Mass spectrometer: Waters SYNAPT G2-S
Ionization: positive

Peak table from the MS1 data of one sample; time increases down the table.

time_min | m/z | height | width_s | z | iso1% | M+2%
3.31 | 523.598 | 5.7e2 | 77 | - | - | -
3.31 | 733.541 | 3.8e2 | 49 | - | - | -
3.31 | 215.844 | 3.5e2 | 66 | - | - | -
3.31 | 804.665 | 3.2e2 | 25 | - | - | -
3.31 | 564.603 | 3.1e2 | 32 | - | - | -
3.39 | 817.652 | 1.0e3 | 44 | - | - | -
3.39 | 268.299 | 7.8e2 | 180 | - | - | -
3.39 | 577.516 | 4.8e2 | 151 | - | - | -
3.39 | 428.372 | 4.6e2 | 114 | - | - | -
3.39 | 253.143 | 4.6e2 | 33 | - | - | -
3.39 | 318.280 | 4.3e2 | 52 | - | - | -
3.39 | 389.396 | 4.3e2 | 20 | - | - | -
3.39 | 746.558 | 4.3e2 | 32 | - | - | -
3.39 | 294.928 | 3.8e2 | 45 | - | - | -
3.39 | 289.776 | 3.7e2 | 98 | - | - | -
3.39 | 753.236 | 3.7e2 | 37 | - | - | -
3.39 | 335.169 | 3.6e2 | 37 | - | - | -
3.45 | 581.317 | 9.0e2 | 86 | - | - | -
3.45 | 459.308 | 5.1e2 | 36 | - | - | -
3.45 | 696.648 | 4.8e2 | 61 | - | - | -
3.45 | 649.425 | 4.5e2 | 37 | - | - | -
3.45 | 353.218 | 4.2e2 | 49 | - | - | -
3.45 | 822.744 | 3.9e2 | 29 | - | - | -
3.45 | 823.755 | 3.4e2 | 61 | - | - | -
3.51 | 752.242 | 7.8e2 | 44 | - | - | -
3.51 | 751.216 | 7.7e2 | 33 | - | - | -
3.51 | 357.241 | 5.8e2 | 49 | - | - | -
3.51 | 125.025 | 4.9e2 | 57 | - | - | -
3.51 | 537.484 | 4.2e2 | 131 | - | - | -
3.51 | 498.237 | 3.4e2 | 29 | - | - | -
3.59 | 643.237 | 1.0e3 | 94 | - | - | -
3.59 | 668.616 | 7.9e2 | 155 | - | - | -
3.59 | 689.196 | 5.7e2 | 107 | - | - | -
3.59 | 539.160 | 5.6e2 | 86 | - | - | -
3.59 | 336.691 | 4.4e2 | 86 | - | - | -
3.59 | 158.154 | 4.3e2 | 40 | - | - | -
3.65 | 845.703 | 1.3e3 | 52 | 1 | 38 | -
3.65 | 710.204 | 6.8e2 | 187 | - | - | -
3.65 | 237.159 | 6.6e2 | 205 | - | - | -
3.65 | 441.295 | 6.5e2 | 123 | - | - | -
3.65 | 410.185 | 5.8e2 | 277 | - | - | -
3.65 | 517.347 | 5.6e2 | 29 | - | - | -
3.65 | 761.591 | 4.2e2 | 24 | - | - | -
3.65 | 759.573 | 4.0e2 | 37 | - | - | -
3.65 | 645.238 | 3.6e2 | 40 | - | - | -
3.65 | 402.410 | 3.4e2 | 49 | - | - | -
3.65 | 100.075 | 2.8e2 | 57 | - | - | -
3.73 | 751.239 | 1.4e3 | 29 | - | - | -
3.73 | 845.680 | 6.9e2 | 24 | - | - | -
3.73 | 509.357 | 6.9e2 | 102 | - | - | -
3.73 | 732.136 | 6.1e2 | 277 | - | - | -
3.73 | 327.077 | 4.9e2 | 217 | - | - | -
3.73 | 760.582 | 4.7e2 | 37 | - | - | -
3.73 | 359.239 | 4.6e2 | 106 | - | - | -
3.73 | 454.212 | 4.3e2 | 37 | - | - | -
3.73 | 237.079 | 4.1e2 | 94 | - | - | -
3.73 | 252.204 | 4.0e2 | 50 | - | - | -
3.73 | 284.294 | 3.9e2 | 86 | - | - | -
3.79 | 195.185 | 1.2e3 | 220 | - | - | -
3.79 | 745.542 | 7.5e2 | 200 | - | - | -
3.79 | 607.390 | 6.8e2 | 69 | - | - | -
3.79 | 186.185 | 5.8e2 | 82 | - | - | -
3.79 | 734.529 | 5.2e2 | 24 | - | - | -
3.79 | 185.165 | 3.4e2 | 37 | - | - | -
3.87 | 781.155 | 1.1e3 | 49 | - | - | -
3.87 | 640.584 | 6.6e2 | 297 | - | - | -
3.87 | 673.336 | 6.6e2 | 73 | - | - | -
3.87 | 178.123 | 6.0e2 | 98 | - | - | -
3.87 | 814.625 | 5.9e2 | 94 | - | - | -
3.87 | 611.351 | 5.9e2 | 81 | - | - | -
3.87 | 260.761 | 4.6e2 | 37 | - | - | -
3.87 | 668.623 | 4.4e2 | 54 | - | - | -
3.87 | 188.175 | 4.1e2 | 61 | - | - | -
3.87 | 284.139 | 3.9e2 | 57 | - | - | -
3.87 | 329.190 | 3.3e2 | 20 | - | - | -
3.93 | 751.567 | 7.9e2 | 57 | - | - | -
3.93 | 708.123 | 7.0e2 | 131 | - | - | -
3.93 | 367.155 | 6.5e2 | 106 | - | - | -
3.93 | 761.389 | 5.0e2 | 111 | - | - | -
3.93 | 343.013 | 4.9e2 | 111 | - | - | -
3.93 | 322.135 | 4.9e2 | 94 | - | - | -
3.93 | 331.151 | 4.7e2 | 74 | - | - | -
3.93 | 141.913 | 4.6e2 | 77 | - | - | -
3.93 | 551.324 | 4.5e2 | 52 | - | - | -
3.93 | 732.127 | 4.3e2 | 45 | - | - | -
3.93 | 452.605 | 3.3e2 | 45 | - | - | -
3.93 | 218.109 | 2.7e2 | 32 | - | - | -
3.99 | 407.334 | 5.6e2 | 114 | - | - | -
3.99 | 280.189 | 4.8e2 | 106 | - | - | -
3.99 | 233.162 | 4.6e2 | 73 | - | - | -
3.99 | 761.565 | 4.5e2 | 45 | - | - | -
3.99 | 262.756 | 3.6e2 | 32 | - | - | -
3.99 | 720.520 | 3.4e2 | 37 | - | - | -
3.99 | 180.102 | 3.3e2 | 17 | - | - | -
4.07 | 309.217 | 1.2e3 | 77 | - | - | -
4.07 | 214.253 | 9.2e2 | 106 | - | - | -
4.07 | 495.263 | 6.1e2 | 146 | - | - | -
4.07 | 523.470 | 5.5e2 | 146 | - | - | -
4.07 | 343.073 | 5.2e2 | 160 | - | - | -
4.07 | 581.310 | 4.8e2 | 29 | - | - | -
